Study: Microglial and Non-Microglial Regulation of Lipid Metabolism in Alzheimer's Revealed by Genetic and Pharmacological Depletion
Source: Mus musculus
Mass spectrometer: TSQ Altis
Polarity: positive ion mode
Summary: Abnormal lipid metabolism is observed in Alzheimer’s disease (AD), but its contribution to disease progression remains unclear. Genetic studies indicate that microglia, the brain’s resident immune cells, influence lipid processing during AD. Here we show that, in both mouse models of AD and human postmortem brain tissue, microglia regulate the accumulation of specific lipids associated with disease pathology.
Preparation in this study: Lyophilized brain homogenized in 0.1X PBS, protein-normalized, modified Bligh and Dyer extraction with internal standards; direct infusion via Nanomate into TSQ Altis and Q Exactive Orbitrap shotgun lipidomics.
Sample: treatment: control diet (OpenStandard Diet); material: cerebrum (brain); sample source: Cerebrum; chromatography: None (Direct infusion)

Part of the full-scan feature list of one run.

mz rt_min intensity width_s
987.9 0.08 1.6e5 5
982.9 0.08 1.5e5 5
904.0 0.10 1.4e5 10
984.3 0.18 1.3e5 11
952.2 0.22 1.6e5 13
954.4 0.25 1.6e5 7
876.1 0.33 1.6e5 10
564.0 0.48 1.6e5 17
956.1 0.48 1.4e5 8
542.0 0.52 1.7e5 7
937.0 0.57 1.7e5 12
664.2 0.57 1.5e5 12
523.8 0.60 1.6e5 6
919.1 0.63 1.6e5 22
580.7 0.87 1.6e5 11
956.3 5.02 1.4e5 250
986.1 5.02 1.4e5 244
666.8 5.04 1.6e5 246
638.1 5.04 1.3e5 8
640.7 5.09 1.5e5 5
640.0 5.10 1.7e5 36
622.8 5.12 1.6e5 7
636.5 5.14 1.7e5 51
929.0 5.14 1.7e5 10
606.8 5.14 1.2e5 6
985.2 5.16 1.4e5 3
656.2 5.17 1.5e5 6
918.1 5.20 1.6e5 9
911.5 5.21 1.6e5 6
990.1 5.22 1.5e5 10
622.7 5.22 1.3e5 5
962.2 5.24 1.7e5 4
964.3 5.25 1.5e5 6
618.2 5.25 1.2e5 6
974.4 5.32 1.7e5 12
952.9 5.32 1.0e5 6
636.0 5.33 1.6e5 19
650.1 5.33 1.5e5 8
875.3 5.38 1.4e5 7
873.2 5.38 1.3e5 10
980.1 5.40 1.7e5 6
628.3 5.41 1.4e5 6
608.7 5.44 1.7e5 270
642.1 5.45 1.5e5 18
666.1 5.48 1.5e5 15
991.3 5.52 1.7e5 14
663.8 5.53 1.6e5 11
606.8 5.54 1.2e5 6
620.2 5.56 1.1e5 7
975.2 5.58 1.4e5 6
706.3 5.64 1.4e5 6
662.2 5.66 1.6e5 7
978.1 5.66 1.2e5 12
976.1 5.68 1.4e5 6
609.9 5.72 1.6e5 8
701.9 5.74 1.6e5 4
919.9 5.77 1.6e5 11
957.1 5.77 1.5e5 8
947.9 5.80 1.6e5 6
686.0 5.81 1.2e5 8
991.5 5.82 1.5e5 18
649.8 5.85 1.6e5 7
607.9 5.85 1.4e5 14
985.5 5.88 1.6e5 5
963.3 5.91 1.6e5 9
948.3 5.91 1.5e5 5
652.1 5.91 1.4e5 13
610.0 5.91 8.4e4 5
660.9 5.95 1.6e5 7
929.4 5.95 1.5e5 6
666.1 5.97 1.6e5 20
952.9 5.97 1.5e5 3
954.4 6.04 1.6e5 8
636.3 6.04 1.6e5 6
642.1 6.05 1.4e5 4
609.9 6.07 1.5e5 6
936.2 6.08 1.4e5 6
977.3 6.09 1.6e5 15
684.2 6.09 1.4e5 6
713.1 6.09 1.4e5 6
650.6 6.09 1.2e5 6
939.1 6.15 1.5e5 15
897.2 6.17 1.5e5 6
949.1 6.23 1.6e5 14
628.2 6.29 1.2e5 6
989.1 6.35 1.5e5 14
621.7 6.36 1.6e5 6
640.9 6.36 1.4e5 5
714.3 6.44 1.7e5 14
989.5 6.45 1.6e5 7
948.1 6.47 1.5e5 8
976.9 6.48 1.7e5 28
636.0 6.52 1.2e5 6
958.3 6.59 1.5e5 5
650.1 6.65 1.6e5 31
950.1 6.65 1.5e5 6
986.7 6.69 1.6e5 6
614.0 6.72 1.5e5 5
885.1 6.72 1.3e5 6
964.0 6.75 1.6e5 20
656.1 6.77 1.5e5 4
691.8 6.83 1.3e5 7
666.0 6.84 1.4e5 13
608.8 6.89 1.3e5 6
